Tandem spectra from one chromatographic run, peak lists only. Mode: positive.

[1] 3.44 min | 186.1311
+++ > 50 % at m/z 186.130.
++ 15–50 % at m/z 127.091	140.069	143.935	145.109	145.929	149.096	163.117	168.101	181.127.
+ ≤ 15 % at m/z 163.003.

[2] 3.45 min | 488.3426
+++ > 50 % at m/z 133.089	471.321	488.346.
++ 15–50 % at m/z 87.046	89.059	103.036	103.076	143.104	168.108	178.116	237.082	249.166	446.995	486.578.

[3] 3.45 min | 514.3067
+++ > 50 % at m/z 133.086.
++ 15–50 % at m/z 89.062	177.113	221.143	232.138	254.140	265.161	503.314	505.291	505.794	511.173.
+ ≤ 15 % at m/z 178.116	295.178	511.295.

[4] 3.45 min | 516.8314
+++ > 50 % at m/z 89.062	133.086	177.112	333.062.
++ 15–50 % at m/z 145.122	221.138	239.149	252.185	363.013	457.320	507.527	509.804	510.309	513.835.

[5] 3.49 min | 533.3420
+++ > 50 % at m/z 133.086	193.051.
++ 15–50 % at m/z 89.058	134.091	177.111	188.140	228.123	237.075	515.342	516.345	519.250	524.829	525.325	527.295.

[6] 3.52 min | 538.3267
+++ > 50 % at m/z 89.061	133.085	177.114.
++ 15–50 % at m/z 124.083	178.117	221.140	237.079	333.066	397.239	527.305	535.351.
+ ≤ 15 % at m/z 193.048	239.144	325.129.

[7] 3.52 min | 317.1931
+++ > 50 % at m/z 317.195.
+ ≤ 15 % at m/z 123.087	181.088	193.022	193.117	194.863	237.808	244.992	252.205	269.075	271.163	294.003	301.182	315.152.

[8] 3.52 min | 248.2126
+++ > 50 % at m/z 248.214.
++ 15–50 % at m/z 170.086	171.108	171.134	204.157	213.072	229.147.

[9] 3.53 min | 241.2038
+++ > 50 % at m/z 241.203.
+ ≤ 15 % at m/z 79.051	84.088	95.090	114.147	121.100	123.117	124.122	139.076	140.143	141.141	184.062	203.034	239.124.

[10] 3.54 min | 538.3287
+++ > 50 % at m/z 87.046	89.067	133.087	187.147	261.027	267.184	326.126	333.057	409.229	498.507	518.356	519.219	520.284.
++ 15–50 % at m/z 338.126.

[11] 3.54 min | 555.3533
+++ > 50 % at m/z 89.059	103.039	133.085	228.114	273.109.
++ 15–50 % at m/z 124.092	131.071	201.143	225.114	351.189	432.011	468.208	497.193	546.853.

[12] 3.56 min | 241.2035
+++ > 50 % at m/z 241.204.
+ ≤ 15 % at m/z 84.079	123.109	124.118	154.084	183.051	187.114	195.117	196.103	201.008	205.040	207.125	224.103	224.128.

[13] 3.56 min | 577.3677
+++ > 50 % at m/z 133.088	177.114	193.049	568.849.
++ 15–50 % at m/z 89.059	147.104	178.118	237.075	281.099	559.365	563.266	569.350	569.847	571.332.

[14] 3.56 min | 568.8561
+++ > 50 % at m/z 133.086	177.114	221.137.
++ 15–50 % at m/z 89.055	90.062	131.070	156.101	234.146	330.199	397.240	543.111	566.286	567.304	568.850.

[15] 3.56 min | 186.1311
+++ > 50 % at m/z 186.130.
++ 15–50 % at m/z 145.101	145.935.
+ ≤ 15 % at m/z 145.082.

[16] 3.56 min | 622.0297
+++ > 50 % at m/z 622.030.
++ 15–50 % at m/z 620.426.
+ ≤ 15 % at m/z 248.982	276.156	325.177	371.963	393.971	413.983	419.167	477.988	540.018	580.309	607.225	620.361.

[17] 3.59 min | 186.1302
+++ > 50 % at m/z 145.102	163.113	186.128.
++ 15–50 % at m/z 127.091	144.138	145.124	163.942	168.100.
+ ≤ 15 % at m/z 128.101	159.942	169.968	181.093.

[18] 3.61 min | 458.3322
+++ > 50 % at m/z 133.086	441.302	458.333.
++ 15–50 % at m/z 101.063	105.082	147.150	191.128	232.126	272.127	326.217	328.135	399.969	442.305	456.314.

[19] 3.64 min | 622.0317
+++ > 50 % at m/z 622.028.
++ 15–50 % at m/z 133.085.
+ ≤ 15 % at m/z 89.061	117.091	159.110	193.055	237.073	237.163	246.919	393.973	540.002	603.384	607.293	620.424.

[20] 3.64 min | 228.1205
+++ > 50 % at m/z 228.124.
++ 15–50 % at m/z 107.088	163.105	191.105.
+ ≤ 15 % at m/z 109.971	121.064	124.968	144.002	146.962	155.086	188.000.

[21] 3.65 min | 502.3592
+++ > 50 % at m/z 485.326	502.357.
++ 15–50 % at m/z 87.037	103.069	133.085	177.114	219.118	228.122	298.156	308.214	325.217	367.194	451.238	486.348.

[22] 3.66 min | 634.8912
+++ > 50 % at m/z 133.084	177.115.
++ 15–50 % at m/z 111.081	163.098	177.096	221.144	265.196	308.200	309.179	362.165	369.167	501.791	626.313	633.334.

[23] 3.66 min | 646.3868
+++ > 50 % at m/z 89.060	133.086	177.117.
++ 15–50 % at m/z 134.091	221.136	238.171	243.148	265.160	309.195	629.399	633.704	637.880	643.398	646.394.

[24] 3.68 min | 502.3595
+++ > 50 % at m/z 502.361.
++ 15–50 % at m/z 133.089	134.086	161.057	177.113	191.128	205.145	228.118	230.175	235.154	302.180	345.104	345.203	500.345.

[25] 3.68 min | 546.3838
+++ > 50 % at m/z 546.387.
++ 15–50 % at m/z 115.958	133.086	133.120	147.102	249.170	529.365.
+ ≤ 15 % at m/z 244.095	279.181	293.196	490.178	527.265	538.496	544.240.

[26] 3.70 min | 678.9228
+++ > 50 % at m/z 133.086	177.116	274.179.
++ 15–50 % at m/z 89.061	102.069	219.121	234.174	243.101	289.162	295.702	309.191	353.167	389.187	634.893.

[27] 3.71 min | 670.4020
+++ > 50 % at m/z 177.114	221.137.
++ 15–50 % at m/z 89.059	133.083	133.100	155.101	193.045	198.133	221.174	541.312	622.017	624.027	667.917	668.423.

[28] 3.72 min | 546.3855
+++ > 50 % at m/z 529.353	546.384.
++ 15–50 % at m/z 103.078	133.088	161.090	191.132	223.149	265.165	279.098	337.219	350.060	441.205	529.264	544.369.

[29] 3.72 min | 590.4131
+++ > 50 % at m/z 590.409.
++ 15–50 % at m/z 288.167	573.398.
+ ≤ 15 % at m/z 84.080	104.077	129.102	184.089	205.142	235.157	277.185	475.939	476.313	535.318	588.445.

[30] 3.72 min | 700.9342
+++ > 50 % at m/z 133.086.
++ 15–50 % at m/z 89.064	113.056	131.067	174.128	229.156	243.131	382.736	503.312	561.308	594.006	596.316	635.577	700.934.

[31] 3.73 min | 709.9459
+++ > 50 % at m/z 177.112	709.949.
++ 15–50 % at m/z 103.036	133.084	163.048	218.116	252.159	282.101	298.173	325.129	526.232	591.085	700.939	708.419.

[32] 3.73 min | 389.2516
+++ > 50 % at m/z 389.251.
++ 15–50 % at m/z 193.049.
+ ≤ 15 % at m/z 133.086	171.107	172.137	185.077	244.173	245.137	309.203	337.181	341.147	352.171	354.006	371.125.

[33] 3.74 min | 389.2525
+++ > 50 % at m/z 389.250.
+ ≤ 15 % at m/z 115.042	125.060	130.049	133.085	165.156	181.163	193.051	205.027	237.078	271.163	311.010	331.213	387.190.

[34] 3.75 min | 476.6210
+++ > 50 % at m/z 89.060	133.086	177.112.
++ 15–50 % at m/z 102.067	134.086	199.129	221.137	342.186.
+ ≤ 15 % at m/z 103.040	117.086	178.119	265.165	309.192	345.174.

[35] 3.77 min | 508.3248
+++ > 50 % at m/z 89.059	133.085	177.115	221.142.
++ 15–50 % at m/z 161.128	166.066	185.076	265.172	300.192	359.223	397.246	441.271	492.256	503.944.

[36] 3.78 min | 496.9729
+++ > 50 % at m/z 133.084	177.113.
++ 15–50 % at m/z 89.059	221.143	232.127	265.174.
+ ≤ 15 % at m/z 87.047	117.091	208.136	281.158	296.182	327.195	476.310	485.318.

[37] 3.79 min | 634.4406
+++ > 50 % at m/z 634.438.
++ 15–50 % at m/z 632.366.
+ ≤ 15 % at m/z 103.069	129.100	228.117	238.115	363.090	390.195	426.173	440.159	544.616	554.337	617.360	632.056.

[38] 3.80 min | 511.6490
+++ > 50 % at m/z 89.058	133.086	177.114.
++ 15–50 % at m/z 87.040	89.073	131.073	155.097	215.126	216.141	244.152	255.166	259.158	283.175	497.294.

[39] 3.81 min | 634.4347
+++ > 50 % at m/z 634.433.
++ 15–50 % at m/z 133.084	147.103	237.127	617.411	621.351	627.830	632.424	632.780.
+ ≤ 15 % at m/z 279.189	356.164	556.793	601.314	632.917.

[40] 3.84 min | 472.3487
+++ > 50 % at m/z 219.139	455.330	472.346.
++ 15–50 % at m/z 134.090	159.098	173.126	265.169	277.219	321.237	428.832	435.259	456.335	457.330	465.179.

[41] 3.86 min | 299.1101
+++ > 50 % at m/z 299.114.
++ 15–50 % at m/z 188.130.
+ ≤ 15 % at m/z 159.123	195.172	212.152	252.188	257.239	265.158	271.086	279.161	280.234	283.178	284.177	293.094.

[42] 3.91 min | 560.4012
+++ > 50 % at m/z 560.405.
++ 15–50 % at m/z 474.676.
+ ≤ 15 % at m/z 89.059	103.044	107.071	213.099	233.071	249.184	346.176	365.251	403.887	431.166	512.306	543.368.

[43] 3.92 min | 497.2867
+++ > 50 % at m/z 193.050	237.076.
++ 15–50 % at m/z 103.073	133.088	161.122	178.111	194.048	206.162	219.125	280.147	293.172	317.716	397.239	488.776.

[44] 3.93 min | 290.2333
+++ > 50 % at m/z 290.232.
++ 15–50 % at m/z 132.101	185.149.
+ ≤ 15 % at m/z 133.104	147.077	160.077	185.200	197.143	201.123	202.022	211.127	218.120	225.124	255.064.

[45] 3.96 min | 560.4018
+++ > 50 % at m/z 560.394.
++ 15–50 % at m/z 87.045	101.068	105.094	132.099	133.084	177.116	191.128	193.083	322.225	368.030	435.056	544.389	558.381.

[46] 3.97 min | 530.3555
+++ > 50 % at m/z 193.047	397.248	530.355.
++ 15–50 % at m/z 131.069	211.148	228.124	237.074	243.156	291.175	319.184	414.177	427.181	513.352	516.270.

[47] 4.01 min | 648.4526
+++ > 50 % at m/z 648.452.
++ 15–50 % at m/z 133.082	337.250	646.435.
+ ≤ 15 % at m/z 147.099	172.963	189.113	339.188	555.203	556.324	591.806	615.351	631.423	632.474.

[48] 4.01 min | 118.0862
+++ > 50 % at m/z 118.088.
+ ≤ 15 % at m/z 89.431.

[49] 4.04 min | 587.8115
+++ > 50 % at m/z 89.063	133.085	193.048	194.053	237.077.
++ 15–50 % at m/z 144.113	177.111	218.108	321.977	335.243	363.210	407.655	576.817	579.298.

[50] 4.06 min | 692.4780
+++ > 50 % at m/z 692.481.
++ 15–50 % at m/z 177.056	576.327	690.451.
+ ≤ 15 % at m/z 133.070	177.113	235.152	286.140	397.158	492.969	495.808	674.678	676.442	690.069.

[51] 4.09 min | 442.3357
+++ > 50 % at m/z 425.309.
++ 15–50 % at m/z 93.079	117.094	173.134	175.099	175.134	234.184	426.322	427.323	433.720	442.331.
+ ≤ 15 % at m/z 233.178	251.180	259.090.

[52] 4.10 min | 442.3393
+++ > 50 % at m/z 175.139	425.307.
++ 15–50 % at m/z 89.061	179.104	194.049	197.076	233.176	245.021	246.091	247.135	291.227	309.225	377.174	426.324.

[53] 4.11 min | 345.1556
+++ > 50 % at m/z 345.158.
++ 15–50 % at m/z 155.067	164.080	173.078	325.198	326.236.
+ ≤ 15 % at m/z 133.084	217.107	233.188	251.201	287.231	290.182	307.202	324.240.

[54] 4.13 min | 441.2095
+++ > 50 % at m/z 441.209.
++ 15–50 % at m/z 131.068	175.125	215.136	228.097	237.146	269.182	275.221	304.164	337.227	365.253	407.174	425.307	438.299.

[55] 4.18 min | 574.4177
+++ > 50 % at m/z 574.412.
++ 15–50 % at m/z 250.007	314.183	325.121	481.215	518.359	557.400.
+ ≤ 15 % at m/z 156.985	161.120	199.108	397.285	438.937	495.274	508.350.

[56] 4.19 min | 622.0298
+++ > 50 % at m/z 622.028.
+ ≤ 15 % at m/z 133.087	171.116	193.138	204.774	247.151	413.977	445.270	447.066	455.983	540.019	541.008	618.443	619.442.

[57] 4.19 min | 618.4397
+++ > 50 % at m/z 618.436.
++ 15–50 % at m/z 90.066	103.076	133.091	229.934	413.977	540.014	575.797	601.413.
+ ≤ 15 % at m/z 147.106	174.100	220.079	249.176	601.480.

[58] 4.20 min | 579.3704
+++ > 50 % at m/z 579.369.
+ ≤ 15 % at m/z 133.091	147.103	233.105	315.200	325.150	325.189	373.166	373.196	419.002	443.069	544.171	560.250	577.325.

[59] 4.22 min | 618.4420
+++ > 50 % at m/z 101.106	117.093	133.094	141.091	177.118	191.126	199.120	229.923	259.193	277.197	289.957	305.135	368.942	616.308.

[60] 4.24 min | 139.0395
+++ > 50 % at m/z 139.041.
++ 15–50 % at m/z 121.027.

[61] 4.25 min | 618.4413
+++ > 50 % at m/z 101.096	161.119	204.067	292.931	370.961	397.114	540.014	602.410.
++ 15–50 % at m/z 230.139	265.074	267.179	294.137	531.033	616.421.

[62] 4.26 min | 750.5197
+++ > 50 % at m/z 750.524.
++ 15–50 % at m/z 89.076	147.099	184.200	211.115	299.124	325.190	684.340	747.418.
+ ≤ 15 % at m/z 189.044	397.175	466.211	681.920	745.419.

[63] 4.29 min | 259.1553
+++ > 50 % at m/z 209.118.
++ 15–50 % at m/z 130.096	145.104	146.049	167.105	228.128	241.148	257.251.
+ ≤ 15 % at m/z 95.083	135.116	155.074	157.024	181.103	210.131.

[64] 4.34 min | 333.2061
+++ > 50 % at m/z 333.210.
++ 15–50 % at m/z 169.097	203.105	204.122	225.124	239.152	268.185	271.206	272.195	293.034	313.186	313.926	315.197	331.202.

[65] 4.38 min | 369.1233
+++ > 50 % at m/z 259.121	323.079.
++ 15–50 % at m/z 123.115	153.092	171.118	260.123	305.024	305.076	309.077	333.209	349.211	351.217	367.209	369.126.

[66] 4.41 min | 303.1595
+++ > 50 % at m/z 199.110.
++ 15–50 % at m/z 161.123	179.108	200.117	203.980	205.123	213.128	243.147	267.177	275.162	287.166	287.205	296.055	303.164.

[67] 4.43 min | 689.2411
+++ > 50 % at m/z 177.110	689.238.
++ 15–50 % at m/z 169.074	303.158	304.050	350.660	354.242	355.185	366.212	450.283	582.308	633.009	657.094	671.392.

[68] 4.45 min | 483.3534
+++ > 50 % at m/z 117.089	175.133	233.173.
++ 15–50 % at m/z 103.042	107.085	133.087	210.910	227.149	279.177	292.956	323.136	354.788	444.292	449.055.

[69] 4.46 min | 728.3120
+++ > 50 % at m/z 725.463	726.461	728.315.
++ 15–50 % at m/z 113.060	193.047	307.665	351.226	375.208	376.229	385.092	430.119	522.163	711.284	712.278.

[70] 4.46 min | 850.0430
+++ > 50 % at m/z 808.009.
++ 15–50 % at m/z 129.102	168.109	193.051	207.143	226.118	267.163	312.031	403.288	642.570	675.994	722.299	837.855	847.514.

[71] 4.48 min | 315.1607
+++ > 50 % at m/z 187.076	253.198	299.202	315.159.
++ 15–50 % at m/z 97.029	124.120	133.103	189.078	211.158	213.123	241.169	269.191	271.205	313.174.

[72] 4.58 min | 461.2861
+++ > 50 % at m/z 226.217.
++ 15–50 % at m/z 270.240	328.248.
+ ≤ 15 % at m/z 101.056	103.074	191.127	227.224	228.218	268.224	292.130	329.251	331.244	459.283	461.287.

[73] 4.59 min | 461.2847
+++ > 50 % at m/z 226.218	270.244	328.246.
++ 15–50 % at m/z 177.116	271.242	329.250	461.279.
+ ≤ 15 % at m/z 175.108	184.969	227.219	236.070	270.209	274.114	458.799.

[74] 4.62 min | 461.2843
+++ > 50 % at m/z 226.216	270.246.
++ 15–50 % at m/z 227.219	228.121	271.245	328.251	461.284.
+ ≤ 15 % at m/z 133.093	237.105	265.099	323.083	328.219	427.263	443.224.

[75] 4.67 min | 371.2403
+++ > 50 % at m/z 371.239.
+ ≤ 15 % at m/z 227.137	233.231	272.219	289.217	312.188	329.190	335.195	335.215	352.220	353.332	355.193	355.254	369.232.

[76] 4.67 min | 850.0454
+++ > 50 % at m/z 808.003.
++ 15–50 % at m/z 359.220	675.977	808.993	843.212	846.764	850.040.
+ ≤ 15 % at m/z 186.072	241.238	253.920	307.276	583.987	760.897	795.469.

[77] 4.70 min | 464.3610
+++ > 50 % at m/z 464.359.
+ ≤ 15 % at m/z 117.072	133.087	190.108	250.168	268.224	270.242	271.207	271.244	288.256	289.229	296.169	448.331	462.351.

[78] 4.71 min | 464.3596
+++ > 50 % at m/z 464.359.
+ ≤ 15 % at m/z 118.087	185.120	189.088	191.143	195.130	226.216	257.131	268.146	270.236	375.183	413.028	414.707	447.284.

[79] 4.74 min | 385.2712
+++ > 50 % at m/z 226.215.
++ 15–50 % at m/z 227.218.
+ ≤ 15 % at m/z 165.126	187.150	189.088	233.161	267.256	279.157	293.205	331.204	333.186	368.204	383.123	383.287.

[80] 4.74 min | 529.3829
+++ > 50 % at m/z 140.149	228.115	237.081	303.256	377.286	409.091	438.997	450.371	467.302	472.086	509.254	527.293	527.326	527.356.

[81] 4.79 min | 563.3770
+++ > 50 % at m/z 563.380.
++ 15–50 % at m/z 228.119.
+ ≤ 15 % at m/z 83.085	184.105	195.100	223.093	242.145	244.092	244.258	303.203	338.176	398.201	541.750	561.332.

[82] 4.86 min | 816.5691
+++ > 50 % at m/z 816.562.
++ 15–50 % at m/z 133.090	193.049	249.116	259.236	266.157	341.069	350.670	364.219	373.112	413.209	523.753	690.405	750.391.

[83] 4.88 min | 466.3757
+++ > 50 % at m/z 466.377.
++ 15–50 % at m/z 464.352.
+ ≤ 15 % at m/z 182.027	256.269	265.113	314.261	369.269	374.321	394.130	396.285	405.131	446.126	464.305	464.810.

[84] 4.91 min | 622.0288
+++ > 50 % at m/z 620.435	622.032.
++ 15–50 % at m/z 287.149	332.175	452.249.
+ ≤ 15 % at m/z 133.089	272.150	331.176	400.303	445.340	451.241	454.254	488.361	539.998.

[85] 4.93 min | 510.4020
+++ > 50 % at m/z 510.402.
++ 15–50 % at m/z 242.244	508.368.
+ ≤ 15 % at m/z 93.016	133.084	168.096	175.142	206.052	214.026	241.134	365.750	462.374	490.225	508.257.

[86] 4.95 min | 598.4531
+++ > 50 % at m/z 598.453.
+ ≤ 15 % at m/z 89.062	133.083	177.109	185.134	193.051	198.133	242.149	302.230	305.225	374.328	418.357	442.289	596.429.

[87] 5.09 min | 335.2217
+++ > 50 % at m/z 201.165	317.213	335.217.
++ 15–50 % at m/z 133.100	141.091	181.066	202.195	215.108	227.022	271.202	289.220	299.201	315.192	333.208.

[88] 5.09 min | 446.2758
+++ > 50 % at m/z 429.119.
++ 15–50 % at m/z 385.092	430.115.
+ ≤ 15 % at m/z 128.075	193.048	238.079	241.178	295.277	325.283	341.074	359.064	369.952	386.090	410.122.

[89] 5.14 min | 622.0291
+++ > 50 % at m/z 622.027.
+ ≤ 15 % at m/z 154.951	155.102	192.964	226.108	231.151	269.934	281.105	292.915	349.960	351.169	393.976	397.223	417.270.

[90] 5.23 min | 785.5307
+++ > 50 % at m/z 268.263	371.327.
++ 15–50 % at m/z 269.267	372.330.
+ ≤ 15 % at m/z 437.193	438.196.

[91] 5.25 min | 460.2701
+++ > 50 % at m/z 119.086	415.211	460.269.
++ 15–50 % at m/z 120.088	135.080	416.215.
+ ≤ 15 % at m/z 91.054	125.026	135.105	183.132	220.983	281.140	295.120	429.149.

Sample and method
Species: Homo sapiens
Acquired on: maXis
Preparation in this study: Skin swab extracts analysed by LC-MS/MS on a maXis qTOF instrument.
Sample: material: skin swab extract
Data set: skin swabs
Keywords: skin swabs, lesions
